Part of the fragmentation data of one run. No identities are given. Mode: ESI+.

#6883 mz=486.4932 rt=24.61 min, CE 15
212.233:14 234.848:3 240.267:4 241.274:5 353.086:4 394.433:66 395.429:5 395.443:8 396.466:3 486.493:100

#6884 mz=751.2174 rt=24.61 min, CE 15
112.896:68 114.890:94 225.906:61 320.833:65 328.728:50 495.421:70 558.561:68 723.606:63 751.214:100 751.228:92

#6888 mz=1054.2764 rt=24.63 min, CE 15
221.081:38 266.995:27 281.044:67 341.012:24 355.063:100 356.066:32 429.082:22 430.079:20 503.095:21 1054.281:40

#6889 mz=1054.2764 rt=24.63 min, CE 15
207.030:15 221.081:40 281.046:90 341.011:52 355.063:100 356.066:17 357.058:27 415.029:19 429.082:35 1054.273:33

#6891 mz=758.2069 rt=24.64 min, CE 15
207.028:26 221.081:21 281.047:100 282.047:39 341.010:44 355.065:22 415.029:22 429.079:23 503.100:25 758.207:34

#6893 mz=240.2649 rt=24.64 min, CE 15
135.101:7 140.968:10 155.075:11 184.059:6 184.084:9 188.866:6 213.036:7 213.918:6 221.164:6 240.266:100

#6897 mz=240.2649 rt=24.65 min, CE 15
98.976:5 107.013:5 116.999:3 121.062:5 121.076:4 137.103:8 140.963:3 163.002:6 221.163:4 240.264:100

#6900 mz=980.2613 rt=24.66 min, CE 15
207.029:30 221.082:51 281.046:100 341.012:58 355.064:53 356.062:24 429.075:26 429.084:44 503.097:23 980.253:66

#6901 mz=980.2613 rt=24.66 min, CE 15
147.064:33 207.028:43 221.082:35 281.045:100 282.046:31 341.013:72 355.063:64 429.083:66 431.082:24 980.258:74

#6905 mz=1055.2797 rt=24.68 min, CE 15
147.064:26 207.031:34 221.080:66 281.045:82 283.046:25 341.011:30 355.063:100 356.063:44 429.081:39 1055.278:68

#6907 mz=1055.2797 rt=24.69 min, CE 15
221.078:30 281.045:44 283.046:25 341.014:41 355.064:100 356.066:42 357.063:25 429.084:42 503.099:24 1055.274:57

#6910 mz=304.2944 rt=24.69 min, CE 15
52.896:2 61.002:2 81.904:2 91.053:37 92.057:3 130.107:2 212.234:47 213.236:19 246.181:2 304.295:100

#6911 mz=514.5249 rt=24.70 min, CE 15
226.243:2 240.266:20 255.089:2 268.296:3 293.070:2 347.155:2 422.466:50 423.468:15 424.472:2 514.525:100

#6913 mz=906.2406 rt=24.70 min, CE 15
207.029:39 221.080:75 281.046:48 341.013:100 355.063:88 356.062:54 429.084:70 430.080:58 906.232:35 906.249:46

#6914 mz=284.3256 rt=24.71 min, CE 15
116.931:3 168.867:4 191.971:6 194.972:3 197.104:3 211.075:3 250.991:5 280.283:12 284.323:41 284.329:100

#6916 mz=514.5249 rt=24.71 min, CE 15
91.053:5 240.265:14 241.268:4 330.120:2 422.465:36 423.457:2 423.467:8 423.476:8 488.724:3 514.526:100

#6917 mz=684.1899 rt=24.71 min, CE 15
207.030:50 221.081:54 266.995:49 281.049:23 341.014:100 342.010:41 355.063:57 356.064:23 429.082:91 430.080:24

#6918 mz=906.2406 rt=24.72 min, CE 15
207.030:24 221.080:63 266.994:23 281.046:56 341.010:60 355.064:100 356.066:26 429.081:50 430.082:27 906.243:25

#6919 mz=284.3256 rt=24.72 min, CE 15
150.100:5 179.113:6 180.216:4 204.979:19 221.137:4 229.096:5 250.961:4 267.000:10 268.059:7 284.326:100

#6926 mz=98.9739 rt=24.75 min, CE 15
53.968:39 81.418:42 90.266:71 97.141:100

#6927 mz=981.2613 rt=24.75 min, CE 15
207.028:23 221.080:60 281.048:100 282.045:36 341.013:56 355.066:28 356.068:23 429.082:53 503.099:28 981.262:58

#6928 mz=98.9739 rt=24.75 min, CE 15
51.007:100 88.708:93

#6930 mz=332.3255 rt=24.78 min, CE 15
91.053:22 92.056:2 240.264:45 241.268:11 242.271:1 332.325:100

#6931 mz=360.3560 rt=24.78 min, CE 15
91.053:15 92.056:3 114.126:1 268.294:34 268.871:1 269.298:8 360.357:100

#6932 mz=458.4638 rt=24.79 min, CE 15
173.056:2 212.234:26 213.240:8 214.241:3 366.402:54 366.936:3 367.400:5 367.408:7 383.659:6 458.463:100

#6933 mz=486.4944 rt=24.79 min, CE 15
125.067:4 198.218:3 212.233:10 240.261:8 241.265:3 394.433:45 395.430:7 395.439:9 396.439:4 486.495:100

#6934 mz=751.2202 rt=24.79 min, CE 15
276.811:25 324.320:29 388.682:26 400.882:54 465.674:54 483.802:25 495.453:25 511.712:100 575.479:34 751.219:67

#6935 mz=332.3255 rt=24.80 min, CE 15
91.053:22 92.057:2 240.265:52 241.268:9 332.325:100

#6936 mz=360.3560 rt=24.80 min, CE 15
65.037:1 91.053:16 92.058:2 265.224:1 268.296:47 269.299:12 270.302:2 360.356:100

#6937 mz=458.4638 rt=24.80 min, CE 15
198.217:2 212.235:22 213.236:2 238.037:2 341.009:2 366.403:46 367.397:6 367.406:14 415.229:1 458.465:100

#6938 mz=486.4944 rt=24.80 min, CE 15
58.065:6 91.051:6 212.232:8 240.267:11 241.269:6 394.430:53 394.458:5 395.438:16 436.892:4 486.495:100

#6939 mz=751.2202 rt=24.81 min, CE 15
285.263:49 461.853:59 518.573:49 619.185:59 660.265:100 685.575:67 705.629:69 734.321:45 734.861:80 739.981:45

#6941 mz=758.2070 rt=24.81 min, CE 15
147.063:22 221.080:26 281.046:100 282.045:19 326.961:19 341.013:35 355.066:17 429.081:12 503.099:16 758.208:29

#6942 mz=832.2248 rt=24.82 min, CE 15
147.064:21 207.029:29 221.081:45 266.996:22 281.046:54 282.047:17 341.008:26 355.062:100 356.066:33 832.217:26

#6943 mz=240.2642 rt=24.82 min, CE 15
107.085:10 131.085:9 140.964:13 158.975:5 166.135:100 170.080:6 179.063:7 215.083:12 240.260:36 240.267:34

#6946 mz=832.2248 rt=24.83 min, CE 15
207.030:20 221.081:49 266.991:17 281.046:88 282.045:20 341.011:51 355.064:100 356.060:25 356.069:19 832.231:25

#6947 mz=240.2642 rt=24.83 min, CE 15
81.068:7 98.975:11 116.981:8 129.040:4 140.971:6 180.175:6 184.031:5 189.137:5 206.043:6 240.264:100

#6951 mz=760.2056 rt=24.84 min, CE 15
207.029:26 221.081:46 281.046:100 282.046:55 283.045:36 341.010:29 343.008:23 356.063:22 357.061:30 760.203:43

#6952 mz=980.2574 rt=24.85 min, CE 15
221.078:58 266.995:38 281.046:100 341.010:73 342.010:36 355.064:86 356.067:38 429.080:45 503.103:34 980.261:65

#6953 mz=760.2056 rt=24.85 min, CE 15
147.062:24 207.030:30 221.081:30 281.047:100 282.046:59 283.043:46 341.012:36 343.011:39 355.062:23 760.208:77

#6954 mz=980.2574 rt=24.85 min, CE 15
147.064:25 221.081:41 281.046:100 282.048:31 341.011:66 342.010:29 355.065:69 429.080:74 503.100:28 980.255:36

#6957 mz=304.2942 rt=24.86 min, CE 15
58.064:2 91.054:40 116.930:3 183.866:2 212.234:56 213.236:7 258.843:3 264.856:2 266.997:3 304.294:100

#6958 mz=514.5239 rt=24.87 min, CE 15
91.054:4 212.235:3 240.265:21 241.269:4 254.096:2 416.317:2 422.465:40 423.468:10 450.186:2 514.525:100

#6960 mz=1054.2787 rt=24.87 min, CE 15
207.031:19 221.080:57 281.046:65 341.013:36 342.010:17 355.064:100 356.063:30 357.062:20 429.078:33 1054.270:41

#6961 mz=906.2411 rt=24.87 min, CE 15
147.062:18 207.027:17 221.082:55 281.046:46 341.011:64 355.063:100 356.067:21 429.080:66 431.076:29 906.238:46

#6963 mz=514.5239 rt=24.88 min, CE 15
91.051:4 227.254:2 240.261:5 240.266:11 241.266:4 397.223:2 422.463:49 423.464:7 423.473:3 514.525:100

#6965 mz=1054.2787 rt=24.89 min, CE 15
207.031:17 221.081:47 281.045:69 341.011:64 355.062:100 356.060:18 357.059:18 429.083:19 1054.263:34 1054.289:21

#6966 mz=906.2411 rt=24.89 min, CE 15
207.029:38 221.081:74 281.046:49 341.011:94 342.015:30 355.064:100 400.973:30 429.081:49 430.083:34 906.239:62

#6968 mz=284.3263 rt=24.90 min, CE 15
51.915:11 60.024:10 70.059:9 116.933:9 177.208:14 242.158:8 247.724:17 273.809:8 282.338:8 284.326:100

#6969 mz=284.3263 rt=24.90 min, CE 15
72.008:5 139.121:3 148.083:4 160.172:6 182.096:3 248.981:3 251.799:3 267.998:5 268.294:3 284.327:100

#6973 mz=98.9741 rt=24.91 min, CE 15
56.080:79 56.961:36 60.916:86 62.039:71 72.913:36 73.998:93 89.984:60 91.951:100

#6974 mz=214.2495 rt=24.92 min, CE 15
123.990:19 126.001:61 129.144:33 133.927:31 172.040:29 173.891:27 186.047:15 214.250:100

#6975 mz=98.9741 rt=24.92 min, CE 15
62.938:100 65.152:56 68.578:78

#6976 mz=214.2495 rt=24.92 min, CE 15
131.969:53 145.097:100 147.005:27 173.066:25 199.045:23 214.247:58

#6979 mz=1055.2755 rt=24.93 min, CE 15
221.079:73 281.046:54 281.051:16 282.042:17 341.011:30 342.010:18 355.064:100 429.082:36 503.096:17 1055.275:59

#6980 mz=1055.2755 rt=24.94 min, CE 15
207.028:19 221.080:39 266.994:21 281.047:100 341.014:29 355.062:92 356.059:33 357.060:23 429.082:34 1055.276:27

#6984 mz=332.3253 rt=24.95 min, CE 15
91.053:17 92.056:1 240.264:46 241.267:7 242.270:1 332.325:100

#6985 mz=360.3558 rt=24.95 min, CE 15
91.053:12 92.056:4 234.212:1 268.295:43 269.292:2 269.300:5 360.357:100

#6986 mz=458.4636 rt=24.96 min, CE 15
91.052:3 212.234:29 213.237:3 290.275:2 291.010:2 366.403:50 367.407:16 398.338:1 452.408:2 458.464:100

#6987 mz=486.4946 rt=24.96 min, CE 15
200.234:3 212.235:17 213.238:4 240.264:12 260.123:4 394.432:40 394.953:3 395.440:7 414.266:3 486.494:100

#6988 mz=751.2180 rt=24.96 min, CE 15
118.841:100 255.225:10 415.181:10 467.199:16 497.387:8 523.468:7 532.419:6 576.837:7 649.213:14 751.220:16

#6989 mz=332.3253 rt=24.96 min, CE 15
91.053:20 92.056:2 240.265:52 241.268:8 332.325:100

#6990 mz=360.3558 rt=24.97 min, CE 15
91.053:20 92.055:1 268.295:44 269.296:3 269.301:3 360.355:100

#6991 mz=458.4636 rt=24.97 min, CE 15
91.053:4 189.128:2 198.214:3 198.223:3 212.233:30 213.236:5 238.155:2 366.403:53 367.406:16 458.464:100

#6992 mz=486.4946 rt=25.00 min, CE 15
91.054:4 123.115:3 212.234:14 240.262:10 240.269:12 242.115:3 394.434:84 395.437:20 472.287:4 486.493:100

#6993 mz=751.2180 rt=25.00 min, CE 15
114.892:73 271.220:30 356.677:64 366.107:68 376.099:100 380.981:30 400.658:38 466.825:81 653.023:39 707.470:35

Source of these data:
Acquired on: Waters SYNAPT G2-S
